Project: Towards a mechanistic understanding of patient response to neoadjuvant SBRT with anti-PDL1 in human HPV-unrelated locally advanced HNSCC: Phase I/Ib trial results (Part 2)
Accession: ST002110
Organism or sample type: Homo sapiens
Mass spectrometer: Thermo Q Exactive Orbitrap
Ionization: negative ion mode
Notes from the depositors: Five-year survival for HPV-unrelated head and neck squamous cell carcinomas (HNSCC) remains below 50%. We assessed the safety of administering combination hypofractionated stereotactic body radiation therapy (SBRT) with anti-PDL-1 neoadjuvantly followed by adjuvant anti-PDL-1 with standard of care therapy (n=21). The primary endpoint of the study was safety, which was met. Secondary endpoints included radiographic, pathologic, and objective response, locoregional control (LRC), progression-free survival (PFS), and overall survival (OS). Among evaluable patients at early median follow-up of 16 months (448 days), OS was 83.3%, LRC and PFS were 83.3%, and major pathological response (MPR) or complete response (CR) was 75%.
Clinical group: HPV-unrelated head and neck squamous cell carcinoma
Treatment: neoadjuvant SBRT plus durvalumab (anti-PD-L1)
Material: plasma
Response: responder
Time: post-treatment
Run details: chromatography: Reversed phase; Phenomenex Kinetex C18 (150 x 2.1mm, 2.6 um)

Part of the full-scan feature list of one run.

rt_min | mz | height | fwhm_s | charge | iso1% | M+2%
1.03 | 358.953 | 3.2e4 | 4 | - | - | -
1.03 | 462.842 | 3.0e4 | 10 | - | - | -
1.03 | 481.886 | 2.5e4 | 3 | - | - | -
1.03 | 166.896 | 2.5e4 | 4 | - | - | -
1.03 | 415.829 | 2.4e4 | 3 | - | - | -
1.03 | 756.735 | 1.9e4 | 4 | - | - | -
1.03 | 314.964 | 1.8e4 | 2 | - | - | -
1.03 | 760.691 | 1.8e4 | 3 | 1 | 74 | -
1.03 | 804.789 | 1.6e4 | 5 | - | - | -
1.03 | 590.754 | 1.5e4 | 6 | - | - | -
1.03 | 708.750 | 1.4e4 | 5 | - | - | -
1.03 | 810.707 | 1.4e4 | 2 | - | - | -
1.03 | 675.757 | 1.4e4 | 3 | - | - | -
1.03 | 346.953 | 1.3e4 | 2 | - | - | -
1.03 | 153.029 | 1.3e4 | 50 | - | - | -
1.03 | 758.692 | 1.1e4 | 4 | - | - | -
1.03 | 339.906 | 1.0e4 | 3 | - | - | -
1.03 | 126.055 | 8.5e3 | 10 | - | - | -
1.03 | 125.060 | 8.4e3 | 4 | - | - | -
1.03 | 109.998 | 7.3e3 | 4 | - | - | -
1.04 | 726.742 | 5.5e4 | 3 | - | - | -
1.04 | 740.759 | 2.5e4 | 3 | - | - | -
1.04 | 636.759 | 1.5e4 | 4 | - | - | -
1.04 | 82.016 | 1.4e4 | 16 | - | - | -
1.04 | 650.736 | 1.3e4 | 2 | - | - | -
1.04 | 652.742 | 8.4e3 | 2 | - | - | -
1.04 | 188.009 | 2.3e4 | 7 | - | - | -
1.04 | 189.006 | 1.4e4 | 4 | - | - | -
1.04 | 161.011 | 1.2e4 | 30 | - | - | -
1.04 | 94.040 | 8.8e3 | 6 | - | - | -
1.04 | 159.939 | 8.1e3 | 22 | - | - | -
1.05 | 91.029 | 1.6e5 | 2 | - | - | -
1.05 | 198.839 | 1.0e5 | 9 | - | - | -
1.05 | 226.830 | 3.2e4 | 47 | - | - | -
1.05 | 201.025 | 2.8e4 | 12 | - | - | -
1.05 | 764.701 | 1.6e4 | 6 | - | - | -
1.05 | 117.003 | 1.2e4 | 27 | - | - | -
1.05 | 282.916 | 1.1e4 | 12 | - | - | -
1.05 | 76.002 | 7.3e3 | 7 | - | - | -
1.06 | 187.009 | 8.2e4 | 9 | - | - | -
1.06 | 144.998 | 5.4e4 | 13 | - | - | -
1.06 | 159.978 | 4.5e4 | 15 | 1 | 16 | -
1.06 | 146.937 | 3.5e4 | 46 | - | - | -
1.06 | 226.965 | 3.0e4 | 13 | - | - | -
1.06 | 177.967 | 1.4e4 | 47 | - | - | -
1.06 | 168.998 | 1.4e4 | 8 | - | - | -
1.06 | 180.965 | 1.1e4 | 12 | - | - | -
1.06 | 280.976 | 9.9e3 | 10 | - | - | -
1.06 | 76.957 | 8.1e3 | 5 | - | - | -
1.06 | 137.023 | 8.0e3 | 6 | - | - | -
1.06 | 248.960 | 7.8e3 | 3 | - | - | -
1.06 | 142.948 | 6.9e3 | 4 | - | - | -
1.07 | 212.932 | 6.9e3 | 11 | - | - | -
1.07 | 209.961 | 6.7e3 | 6 | - | - | -
1.07 | 232.974 | 6.6e3 | 6 | - | - | -
1.07 | 147.030 | 1.8e4 | 12 | - | - | -
1.07 | 240.981 | 1.6e4 | 8 | - | - | -
1.07 | 222.976 | 1.4e4 | 14 | - | - | -
1.07 | 123.030 | 1.0e4 | 37 | - | - | -
1.08 | 91.029 | 1.6e5 | 4 | - | - | -
1.08 | 130.982 | 1.2e5 | 14 | - | - | -
1.08 | 102.987 | 2.4e4 | 9 | - | - | -
1.08 | 120.953 | 1.3e4 | 12 | - | - | -
1.08 | 106.927 | 1.1e4 | 3 | - | - | -
1.08 | 210.958 | 1.0e4 | 16 | - | - | -
1.08 | 268.959 | 5.7e3 | 4 | - | - | -
1.10 | 148.948 | 3.2e4 | 9 | - | - | -
1.10 | 129.018 | 1.4e4 | 2 | - | - | -
1.10 | 108.936 | 1.2e4 | 37 | - | - | -
1.10 | 137.045 | 1.1e4 | 45 | - | - | -
1.10 | 189.931 | 1.1e4 | 43 | - | - | -
1.10 | 147.920 | 8.4e3 | 8 | - | - | -
1.10 | 280.920 | 8.0e3 | 11 | - | - | -
1.10 | 151.061 | 7.2e3 | 28 | - | - | -
1.10 | 116.971 | 6.9e3 | 5 | - | - | -
1.10 | 324.947 | 6.8e3 | 6 | - | - | -
1.11 | 160.976 | 1.7e5 | 41 | - | - | -
1.11 | 274.972 | 6.8e4 | 26 | - | - | -
1.11 | 162.967 | 5.1e4 | 12 | - | - | -
1.11 | 208.960 | 4.5e4 | 15 | - | - | -
1.11 | 174.991 | 4.0e4 | 20 | - | - | -
1.11 | 160.938 | 2.2e4 | 46 | - | - | -
1.11 | 240.910 | 1.6e4 | 39 | - | - | -
1.11 | 228.963 | 1.5e4 | 19 | - | - | -
1.11 | 150.946 | 1.4e4 | 42 | - | - | -
1.11 | 116.948 | 1.3e4 | 28 | - | - | -
1.11 | 182.056 | 1.1e4 | 41 | - | - | -
1.11 | 162.933 | 1.1e4 | 48 | - | - | -
1.11 | 184.976 | 1.0e4 | 17 | - | - | -
1.11 | 152.938 | 1.0e4 | 22 | - | - | -
1.11 | 302.952 | 8.8e3 | 9 | - | - | -
1.11 | 154.982 | 7.9e3 | 6 | - | - | -
1.11 | 270.975 | 7.7e3 | 13 | - | - | -
1.11 | 250.975 | 6.1e3 | 10 | - | - | -
1.12 | 203.082 | 2.9e4 | 10 | - | - | -
1.12 | 131.983 | 1.6e4 | 18 | - | - | -
1.12 | 288.936 | 1.5e4 | 12 | - | - | -
1.12 | 258.994 | 1.4e4 | 11 | - | - | -
1.12 | 131.035 | 1.4e4 | 10 | - | - | -
1.12 | 246.977 | 1.4e4 | 17 | - | - | -
1.12 | 260.941 | 1.4e4 | 12 | - | - | -
1.12 | 146.996 | 9.0e3 | 13 | - | - | -
1.12 | 184.954 | 7.8e3 | 23 | - | - | -
1.12 | 176.983 | 7.6e3 | 6 | - | - | -
1.12 | 114.988 | 7.4e3 | 4 | - | - | -
1.12 | 119.060 | 6.0e3 | 2 | - | - | -
1.13 | 170.960 | 1.3e4 | 18 | - | - | -
1.13 | 226.927 | 7.8e3 | 24 | - | - | -
1.13 | 191.056 | 6.9e3 | 4 | - | - | -
1.13 | 153.867 | 5.9e3 | 3 | - | - | -
1.14 | 141.066 | 6.3e3 | 3 | - | - | -
1.14 | 282.936 | 1.7e4 | 13 | - | - | -
1.14 | 342.959 | 8.0e3 | 5 | - | - | -
1.14 | 144.019 | 6.1e3 | 3 | - | - | -
1.14 | 171.955 | 6.1e3 | 4 | - | - | -
1.14 | 145.999 | 5.5e3 | 2 | - | - | -
1.15 | 107.011 | 1.4e4 | 19 | - | - | -
1.15 | 121.998 | 1.3e4 | 35 | - | - | -
1.15 | 147.030 | 1.0e4 | 5 | - | - | -
1.15 | 98.011 | 8.8e3 | 5 | - | - | -
1.15 | 124.998 | 7.7e3 | 9 | - | - | -
1.15 | 79.016 | 6.5e3 | 3 | - | - | -
1.16 | 332.945 | 6.7e3 | 5 | - | - | -
1.18 | 166.899 | 7.5e3 | 9 | - | - | -
1.19 | 238.954 | 6.9e3 | 18 | - | - | -
1.19 | 176.045 | 6.8e3 | 8 | - | - | -
1.19 | 145.014 | 6.7e3 | 4 | - | - | -
1.20 | 257.819 | 1.5e4 | 17 | - | - | -
1.20 | 108.055 | 7.3e3 | 6 | - | - | -
1.20 | 142.965 | 5.4e3 | 4 | - | - | -
1.20 | 109.998 | 5.3e3 | 3 | - | - | -
1.21 | 96.976 | 7.4e3 | 30 | - | - | -
1.21 | 194.056 | 6.2e3 | 2 | - | - | -
1.23 | 90.932 | 2.5e4 | 41 | - | - | -
1.24 | 164.894 | 4.6e4 | 56 | - | - | -
1.24 | 118.925 | 3.0e4 | 30 | - | - | -
1.24 | 347.003 | 1.5e4 | 46 | - | - | -
1.24 | 203.990 | 1.4e4 | 43 | - | - | -
1.24 | 155.960 | 1.2e4 | 37 | - | - | -
1.24 | 264.943 | 1.1e4 | 11 | - | - | -
1.24 | 220.960 | 1.0e4 | 39 | - | - | -
1.24 | 175.951 | 8.4e3 | 20 | - | - | -
1.24 | 191.056 | 7.1e3 | 24 | - | - | -
1.24 | 97.028 | 6.8e3 | 5 | - | - | -
1.24 | 173.056 | 6.1e3 | 3 | - | - | -
1.24 | 118.965 | 1.2e5 | 41 | - | - | -
1.24 | 162.892 | 1.1e5 | 57 | - | - | -
1.24 | 140.985 | 5.8e4 | 47 | - | - | -
1.24 | 206.861 | 5.2e4 | 41 | - | - | -
1.24 | 183.926 | 4.3e4 | 43 | - | - | -
1.24 | 158.892 | 4.3e4 | 57 | - | - | -
1.24 | 333.050 | 3.7e4 | 11 | - | - | -
1.24 | 232.059 | 3.5e4 | 17 | - | - | -
1.24 | 224.938 | 3.3e4 | 36 | - | - | -
1.24 | 172.957 | 3.2e4 | 43 | - | - | -
1.24 | 343.995 | 2.9e4 | 47 | - | - | -
1.24 | 81.033 | 2.3e4 | 10 | - | - | -
1.24 | 294.030 | 1.8e4 | 13 | - | - | -
1.24 | 289.937 | 1.7e4 | 55 | - | - | -
1.24 | 118.898 | 1.5e4 | 23 | - | - | -
1.24 | 241.084 | 1.5e4 | 12 | - | - | -
1.24 | 201.076 | 1.1e4 | 16 | - | - | -
1.24 | 85.998 | 1.1e4 | 37 | - | - | -
1.24 | 221.957 | 1.1e4 | 24 | - | - | -
1.24 | 197.042 | 1.1e4 | 14 | - | - | -
1.24 | 339.067 | 9.9e3 | 11 | - | - | -
1.24 | 259.050 | 9.9e3 | 10 | - | - | -
1.24 | 230.982 | 9.8e3 | 18 | - | - | -
1.24 | 259.013 | 8.9e3 | 6 | - | - | -
1.24 | 161.947 | 8.5e3 | 11 | - | - | -
1.24 | 377.005 | 7.5e3 | 7 | - | - | -
1.24 | 104.011 | 7.0e3 | 2 | - | - | -
1.24 | 138.889 | 6.9e3 | 6 | - | - | -
1.24 | 191.946 | 6.1e3 | 16 | - | - | -
1.25 | 138.030 | 3.1e4 | 51 | - | - | -
1.25 | 150.030 | 2.2e4 | 51 | - | - | -
1.25 | 112.014 | 1.4e4 | 41 | - | - | -
1.26 | 140.001 | 7.5e3 | 19 | - | - | -
1.26 | 66.016 | 6.4e3 | 3 | - | - | -
1.27 | 90.008 | 7.1e4 | 5 | - | - | -
1.27 | 93.008 | 5.8e4 | 52 | - | - | -
1.27 | 124.014 | 5.4e4 | 15 | - | - | -
1.27 | 66.008 | 5.0e4 | 8 | - | - | -
1.27 | 136.014 | 1.7e4 | 52 | - | - | -
1.27 | 107.011 | 1.2e4 | 13 | - | - | -
1.27 | 107.995 | 1.1e4 | 25 | - | - | -
1.27 | 82.016 | 9.6e3 | 16 | - | - | -
1.27 | 117.019 | 6.7e3 | 3 | - | - | -
1.27 | 108.019 | 8.3e4 | 52 | - | - | -
1.27 | 94.003 | 3.2e4 | 9 | - | - | -
1.27 | 96.019 | 1.8e4 | 51 | - | - | -
1.27 | 126.018 | 1.4e4 | 52 | - | - | -
1.27 | 100.022 | 1.1e4 | 43 | - | - | -
1.27 | 217.071 | 9.5e3 | 14 | - | - | -
1.27 | 239.069 | 9.1e3 | 5 | - | - | -
1.27 | 130.013 | 8.6e3 | 7 | - | - | -
1.27 | 240.870 | 8.3e3 | 19 | - | - | -
1.27 | 124.998 | 8.2e3 | 2 | - | - | -
1.27 | 355.032 | 8.0e3 | 9 | - | - | -
1.27 | 119.060 | 7.6e3 | 28 | - | - | -
1.27 | 162.030 | 7.1e3 | 40 | - | - | -
1.27 | 325.818 | 6.5e3 | 4 | - | - | -
1.27 | 105.959 | 5.6e3 | 5 | - | - | -
1.28 | 271.080 | 1.6e5 | 12 | 1 | 11 | -
1.28 | 167.031 | 4.1e4 | 11 | - | - | -
1.28 | 150.888 | 2.0e4 | 32 | - | - | -
1.28 | 112.003 | 1.5e4 | 52 | - | - | -
1.28 | 121.003 | 1.0e4 | 18 | - | - | -
1.28 | 303.017 | 9.2e3 | 7 | - | - | -
1.28 | 347.066 | 8.9e3 | 6 | - | - | -
1.28 | 144.019 | 8.2e3 | 4 | - | - | -
1.28 | 137.054 | 7.8e3 | 7 | - | - | -
1.28 | 306.015 | 7.6e3 | 10 | - | - | -
1.28 | 287.054 | 6.5e3 | 3 | - | - | -
1.29 | 145.049 | 9.1e4 | 11 | - | - | -
1.29 | 287.045 | 3.6e4 | 11 | - | - | -
1.29 | 261.051 | 3.4e4 | 10 | - | - | -
1.29 | 225.074 | 2.2e4 | 8 | - | - | -
1.29 | 131.035 | 1.6e4 | 9 | - | - | -
1.29 | 178.050 | 1.2e4 | 12 | - | - | -
1.29 | 263.048 | 1.1e4 | 12 | - | - | -
1.29 | 98.011 | 8.0e3 | 23 | - | - | -
1.29 | 141.066 | 6.2e3 | 6 | - | - | -
1.29 | 128.009 | 5.0e3 | 7 | - | - | -
1.30 | 285.095 | 1.1e4 | 13 | - | - | -
1.30 | 174.889 | 3.7e4 | 43 | - | - | -
1.30 | 174.055 | 9.4e3 | 10 | - | - | -
1.31 | 205.096 | 3.5e4 | 7 | - | - | -
1.31 | 127.039 | 2.8e4 | 17 | - | - | -
1.31 | 138.889 | 8.3e3 | 18 | - | - | -
1.31 | 221.946 | 5.3e3 | 4 | - | - | -
1.31 | 143.034 | 5.2e3 | 5 | - | - | -
1.32 | 91.029 | 1.5e5 | 5 | - | - | -
1.32 | 118.925 | 2.8e4 | 6 | - | - | -
1.32 | 147.030 | 1.2e4 | 11 | - | - | -
1.32 | 124.954 | 8.5e3 | 7 | - | - | -
1.32 | 115.002 | 5.8e3 | 11 | - | - | -
1.33 | 147.044 | 2.5e4 | 15 | - | - | -
1.33 | 204.063 | 7.9e3 | 12 | - | - | -
1.33 | 180.859 | 5.2e3 | 6 | - | - | -
1.34 | 264.943 | 8.1e3 | 5 | - | - | -
1.34 | 172.939 | 6.0e3 | 10 | - | - | -
1.36 | 165.074 | 7.0e4 | 14 | - | - | -
1.36 | 76.002 | 8.7e3 | 35 | - | - | -
1.36 | 238.870 | 8.2e3 | 7 | - | - | -
1.36 | 124.998 | 6.7e3 | 3 | - | - | -
1.37 | 178.932 | 5.2e3 | 4 | - | - | -
1.37 | 138.055 | 5.1e3 | 5 | - | - | -
1.38 | 201.112 | 4.7e4 | 10 | - | - | -
1.38 | 118.925 | 2.6e4 | 3 | - | - | -
1.38 | 118.013 | 7.4e3 | 29 | - | - | -
1.39 | 95.979 | 1.2e4 | 29 | - | - | -
1.39 | 222.976 | 7.7e3 | 14 | - | - | -
1.39 | 232.972 | 7.6e3 | 6 | - | - | -
1.40 | 216.853 | 1.1e4 | 40 | - | - | -
1.40 | 190.050 | 1.1e4 | 12 | - | - | -
1.40 | 147.030 | 1.1e4 | 22 | - | - | -
1.40 | 207.077 | 7.6e3 | 9 | - | - | -
1.40 | 325.818 | 7.1e3 | 4 | - | - | -
1.40 | 204.085 | 6.6e3 | 4 | - | - | -
1.40 | 264.943 | 6.3e3 | 6 | - | - | -
1.40 | 112.026 | 5.7e3 | 2 | - | - | -
1.40 | 205.072 | 5.6e3 | 2 | - | - | -
1.40 | 148.964 | 5.4e3 | 7 | - | - | -
1.40 | 142.995 | 5.2e3 | 11 | - | - | -
1.40 | 98.043 | 5.2e3 | 3 | - | - | -
1.41 | 182.045 | 1.9e4 | 9 | - | - | -
1.41 | 131.035 | 1.0e4 | 2 | - | - | -
1.41 | 206.871 | 5.8e3 | 3 | - | - | -
1.41 | 136.890 | 1.9e5 | 37 | - | - | -
1.41 | 91.029 | 1.5e5 | 6 | - | - | -
1.41 | 135.893 | 6.5e4 | 37 | - | - | -
1.41 | 88.987 | 5.6e4 | 40 | - | - | -
1.41 | 118.925 | 3.1e4 | 3 | - | - | -
1.41 | 199.133 | 8.4e3 | 9 | - | - | -
1.41 | 210.958 | 7.5e3 | 6 | - | - | -
1.41 | 108.027 | 6.9e3 | 9 | - | - | -
1.41 | 105.959 | 6.4e3 | 11 | - | - | -
1.41 | 128.070 | 5.3e3 | 8 | - | - | -
1.41 | 126.943 | 5.0e3 | 5 | - | - | -
1.42 | 161.893 | 4.1e4 | 58 | - | - | -
1.42 | 207.105 | 5.9e3 | 5 | - | - | -
1.42 | 270.960 | 5.1e3 | 5 | - | - | -
1.43 | 243.909 | 1.3e4 | 37 | - | - | -
1.43 | 180.040 | 6.1e3 | 18 | - | - | -
1.44 | 131.035 | 1.0e4 | 5 | - | - | -
1.44 | 199.097 | 6.8e3 | 19 | - | - | -
1.45 | 154.946 | 1.2e4 | 43 | - | - | -
1.46 | 213.113 | 9.3e3 | 18 | - | - | -
1.46 | 152.885 | 8.3e3 | 14 | - | - | -
1.46 | 88.039 | 7.6e3 | 7 | - | - | -
1.46 | 189.077 | 7.6e3 | 12 | - | - | -
1.46 | 240.981 | 6.0e3 | 7 | - | - | -
1.46 | 221.946 | 4.7e3 | 4 | - | - | -
1.47 | 346.992 | 6.6e3 | 7 | - | - | -
1.47 | 107.925 | 5.8e3 | 4 | - | - | -
1.47 | 302.952 | 5.1e3 | 3 | - | - | -
1.49 | 180.965 | 6.3e3 | 17 | - | - | -
1.49 | 206.871 | 6.3e3 | 11 | - | - | -
1.49 | 238.870 | 6.1e3 | 4 | - | - | -
1.49 | 134.071 | 5.2e3 | 5 | - | - | -
1.49 | 161.979 | 5.0e3 | 2 | - | - | -
1.50 | 200.880 | 1.2e4 | 40 | - | - | -
1.50 | 248.924 | 8.8e3 | 21 | - | - | -
1.50 | 186.953 | 7.7e3 | 7 | - | - | -
1.50 | 110.974 | 5.0e3 | 3 | - | - | -
1.50 | 132.899 | 3.1e4 | 35 | - | - | -
1.50 | 145.051 | 1.7e4 | 4 | - | - | -
1.50 | 142.025 | 1.1e4 | 45 | - | - | -
1.50 | 199.170 | 9.7e3 | 49 | - | - | -
1.50 | 240.870 | 6.6e3 | 7 | - | - | -
1.50 | 205.072 | 6.1e3 | 4 | - | - | -
1.50 | 150.001 | 5.3e3 | 4 | - | - | -
1.51 | 116.078 | 4.2e3 | 5 | - | - | -
1.52 | 232.921 | 7.0e3 | 14 | - | - | -
1.52 | 161.937 | 6.4e3 | 16 | - | - | -
1.52 | 86.006 | 5.9e3 | 7 | - | - | -
1.52 | 190.887 | 5.3e3 | 6 | - | - | -
1.52 | 76.011 | 5.3e3 | 4 | - | - | -
1.52 | 232.997 | 5.1e3 | 4 | - | - | -
1.53 | 152.938 | 5.6e3 | 17 | - | - | -
1.53 | 264.836 | 4.8e3 | 4 | - | - | -
1.54 | 162.018 | 4.4e3 | 3 | - | - | -
1.54 | 129.017 | 9.7e3 | 3 | - | - | -
1.54 | 125.054 | 8.1e3 | 9 | - | - | -
1.55 | 196.943 | 1.2e4 | 17 | - | - | -
1.55 | 131.035 | 1.1e4 | 2 | - | - | -
1.55 | 210.958 | 7.5e3 | 5 | - | - | -
1.55 | 325.818 | 7.5e3 | 10 | - | - | -
1.55 | 141.066 | 6.5e3 | 2 | - | - | -
1.55 | 239.077 | 5.6e3 | 4 | - | - | -
1.55 | 145.922 | 5.3e3 | 7 | - | - | -
1.55 | 152.034 | 5.1e3 | 3 | - | - | -
1.55 | 231.123 | 4.7e3 | 2 | - | - | -
1.55 | 126.864 | 4.7e3 | 3 | - | - | -
1.55 | 113.925 | 4.4e3 | 3 | - | - | -
1.56 | 238.954 | 7.0e3 | 11 | - | - | -
1.56 | 87.027 | 6.1e3 | 11 | - | - | -
1.57 | 116.920 | 1.1e4 | 2 | - | - | -
1.57 | 116.042 | 6.1e3 | 5 | - | - | -
1.58 | 188.985 | 5.4e4 | 7 | - | - | -
1.58 | 96.027 | 6.0e3 | 18 | - | - | -
1.59 | 83.031 | 1.1e4 | 23 | - | - | -
1.59 | 165.836 | 7.6e3 | 17 | - | - | -
1.59 | 108.027 | 5.2e3 | 4 | - | - | -
1.59 | 197.807 | 4.3e4 | 9 | - | - | -
1.59 | 195.810 | 3.6e4 | 7 | - | - | -
1.59 | 199.804 | 2.5e4 | 9 | - | - | -
1.59 | 255.822 | 1.6e4 | 33 | - | - | -
1.59 | 129.017 | 8.8e3 | 4 | - | - | -
1.59 | 163.839 | 8.0e3 | 14 | - | - | -
1.60 | 131.035 | 9.3e3 | 4 | - | - | -
1.60 | 226.927 | 7.2e3 | 5 | - | - | -
1.60 | 105.029 | 6.9e3 | 7 | - | - | -
1.60 | 146.995 | 6.7e3 | 7 | - | - | -
1.60 | 187.987 | 5.6e3 | 5 | - | - | -
1.60 | 158.938 | 5.6e3 | 4 | - | - | -
1.60 | 172.885 | 5.3e3 | 11 | - | - | -
1.61 | 91.029 | 1.5e5 | 9 | - | - | -
1.61 | 196.910 | 1.3e4 | 50 | - | - | -
1.61 | 146.071 | 6.7e3 | 6 | - | - | -
1.62 | 125.034 | 1.0e5 | 52 | - | - | -
1.62 | 111.019 | 8.4e4 | 52 | - | - | -
1.62 | 193.910 | 5.4e4 | 48 | - | - | -
1.62 | 162.967 | 3.5e4 | 26 | - | - | -
1.62 | 146.922 | 2.6e4 | 43 | - | - | -
1.62 | 127.013 | 2.5e4 | 49 | - | - | -
1.62 | 276.919 | 2.1e4 | 18 | - | - | -
1.62 | 138.928 | 1.7e4 | 42 | - | - | -
1.62 | 170.056 | 1.2e4 | 12 | - | - | -
1.62 | 158.126 | 1.1e4 | 45 | - | - | -
1.62 | 147.920 | 1.1e4 | 31 | - | - | -
1.62 | 131.045 | 9.9e3 | 14 | - | - | -
1.62 | 154.897 | 9.9e3 | 38 | - | - | -
1.62 | 171.955 | 7.1e3 | 11 | - | - | -
1.62 | 186.953 | 6.6e3 | 7 | - | - | -
1.62 | 149.060 | 6.1e3 | 7 | - | - | -
1.62 | 346.993 | 5.8e3 | 6 | - | - | -
1.62 | 264.836 | 5.8e3 | 3 | - | - | -
1.63 | 131.035 | 1.0e4 | 4 | - | - | -
1.63 | 222.884 | 6.8e3 | 5 | - | - | -
1.63 | 218.006 | 6.5e3 | 4 | - | - | -
1.63 | 194.056 | 9.0e3 | 27 | - | - | -
1.63 | 212.932 | 5.2e3 | 5 | - | - | -
1.65 | 130.050 | 7.6e3 | 25 | - | - | -
1.65 | 130.013 | 7.3e3 | 4 | - | - | -
1.66 | 86.023 | 2.1e5 | 49 | 1 | 3 | -
1.66 | 95.024 | 1.6e5 | 55 | 1 | 4 | -
1.66 | 91.029 | 1.6e5 | 4 | - | - | -
1.66 | 107.024 | 1.1e5 | 52 | - | - | -
1.66 | 141.016 | 7.0e4 | 15 | - | - | -
1.66 | 100.003 | 6.6e4 | 55 | - | - | -
1.66 | 140.045 | 5.8e4 | 48 | - | - | -
1.66 | 76.986 | 5.5e4 | 34 | - | - | -
1.66 | 88.002 | 5.4e4 | 46 | - | - | -
1.66 | 102.018 | 5.1e4 | 34 | - | - | -
1.66 | 117.054 | 5.1e4 | 16 | - | - | -
1.66 | 116.034 | 4.6e4 | 34 | - | - | -
1.66 | 149.936 | 4.5e4 | 34 | - | - | -
1.66 | 99.924 | 4.1e4 | 53 | - | - | -
